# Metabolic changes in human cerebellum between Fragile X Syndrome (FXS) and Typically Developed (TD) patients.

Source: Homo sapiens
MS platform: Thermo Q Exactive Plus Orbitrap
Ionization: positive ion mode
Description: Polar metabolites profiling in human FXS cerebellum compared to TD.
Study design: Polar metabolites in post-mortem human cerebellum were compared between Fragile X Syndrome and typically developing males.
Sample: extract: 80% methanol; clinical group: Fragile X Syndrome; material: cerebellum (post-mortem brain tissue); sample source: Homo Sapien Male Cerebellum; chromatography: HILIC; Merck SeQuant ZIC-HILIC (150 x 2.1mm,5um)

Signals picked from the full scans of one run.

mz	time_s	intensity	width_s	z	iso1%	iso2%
223.169	602	2.4e4	9	-	-	-
168.102	602	2.4e4	22	-	-	-
114.055	602	2.4e4	13	-	-	-
337.871	602	2.2e4	19	-	-	-
168.123	602	2.1e4	20	-	-	-
336.882	603	4.6e4	25	-	-	-
260.934	603	3.7e4	99	-	-	-
166.086	603	3.3e4	72	-	-	-
285.181	603	3.1e4	67	-	-	-
190.050	603	2.8e4	26	-	-	-
236.921	603	2.7e4	25	-	-	-
208.133	603	2.5e4	56	-	-	-
238.952	605	1.1e5	60	-	-	-
769.851	605	3.3e4	21	-	-	-
87.045	605	2.6e4	35	-	-	-
209.154	605	2.5e4	37	-	-	-
81.070	605	1.7e4	15	-	-	-
216.159	605	1.6e4	7	-	-	-
584.088	606	3.1e4	10	-	-	-
219.174	606	2.3e4	28	-	-	-
663.454	606	2.2e4	15	-	-	-
137.025	606	2.2e4	19	-	-	-
418.379	606	2.1e4	15	-	-	-
258.939	608	8.7e4	31	-	-	-
203.007	608	8.3e4	45	-	-	-
180.904	608	5.0e4	72	-	-	-
405.009	608	4.7e4	13	-	-	-
74.103	608	2.7e4	12	-	-	-
160.116	608	2.6e4	28	-	-	-
183.149	608	2.1e4	13	-	-	-
278.211	608	1.8e4	12	-	-	-
291.130	609	1.4e5	10	-	-	-
422.036	609	3.3e4	7	-	-	-
129.066	609	2.7e4	16	-	-	-
187.108	609	2.1e4	15	-	-	-
155.997	609	2.0e4	13	-	-	-
93.041	609	2.0e4	13	-	-	-
229.236	611	2.4e4	26	-	-	-
142.098	611	2.4e4	12	-	-	-
206.083	612	2.9e4	37	-	-	-
164.136	612	2.5e4	66	-	-	-
364.065	614	2.3e5	13	1	14	-
386.047	614	6.7e4	10	-	-	-
212.164	614	4.3e4	76	-	-	-
152.057	614	3.3e4	7	-	-	-
262.970	614	2.8e4	18	-	-	-
212.212	614	2.1e4	12	-	-	-
154.923	615	2.5e4	12	-	-	-
132.991	615	2.1e4	13	-	-	-
166.123	615	2.0e4	19	-	-	-
308.127	616	4.5e4	12	-	-	-
577.413	616	3.3e4	94	-	-	-
712.292	616	3.2e4	10	-	-	-
138.091	616	3.1e4	9	-	-	-
240.988	616	3.0e4	44	-	-	-
119.090	616	2.5e4	29	-	-	-
126.078	616	2.0e4	9	-	-	-
124.059	616	1.9e4	13	-	-	-
283.019	618	9.4e4	13	-	-	-
261.037	618	7.9e4	13	-	-	-
74.099	618	5.4e4	23	-	-	-
225.016	618	4.8e4	10	-	-	-
306.094	618	4.3e4	9	-	-	-
134.081	618	4.0e4	31	-	-	-
278.063	618	4.0e4	12	-	-	-
243.026	618	3.4e4	9	-	-	-
182.165	618	3.3e4	113	-	-	-
147.065	618	2.9e4	48	-	-	-
133.097	618	2.6e4	15	-	-	-
82.014	618	2.3e4	13	-	-	-
188.176	618	2.2e4	16	-	-	-
307.948	619	2.6e4	72	-	-	-
127.039	621	5.2e4	13	-	-	-
198.185	621	1.7e4	15	-	-	-
175.144	622	1.2e5	15	-	-	-
298.187	622	2.8e4	9	-	-	-
152.107	622	2.7e4	29	-	-	-
427.095	624	1.2e5	13	-	-	-
366.150	624	4.8e4	9	-	-	-
102.055	624	4.8e4	12	-	-	-
81.070	624	2.4e4	9	-	-	-
235.080	624	1.7e4	7	-	-	-
631.170	625	1.5e5	7	-	-	-
84.045	625	1.2e5	13	-	-	-
538.167	625	1.1e5	9	-	-	-
712.006	625	9.7e4	10	-	-	-
124.087	625	5.9e4	34	-	-	-
263.087	625	4.6e4	10	-	-	-
363.013	625	4.0e4	10	-	-	-
365.035	625	3.9e4	10	-	-	-
426.171	625	3.8e4	6	-	-	-
146.165	625	3.6e4	70	-	-	-
186.197	625	2.9e4	15	-	-	-
157.097	625	2.9e4	29	-	-	-
73.077	625	2.8e4	136	-	-	-
136.112	625	2.4e4	34	-	-	-
141.102	625	2.4e4	32	-	-	-
287.087	627	1.2e5	10	-	-	-
361.017	627	1.1e5	10	-	-	-
349.062	627	8.2e4	13	-	-	-
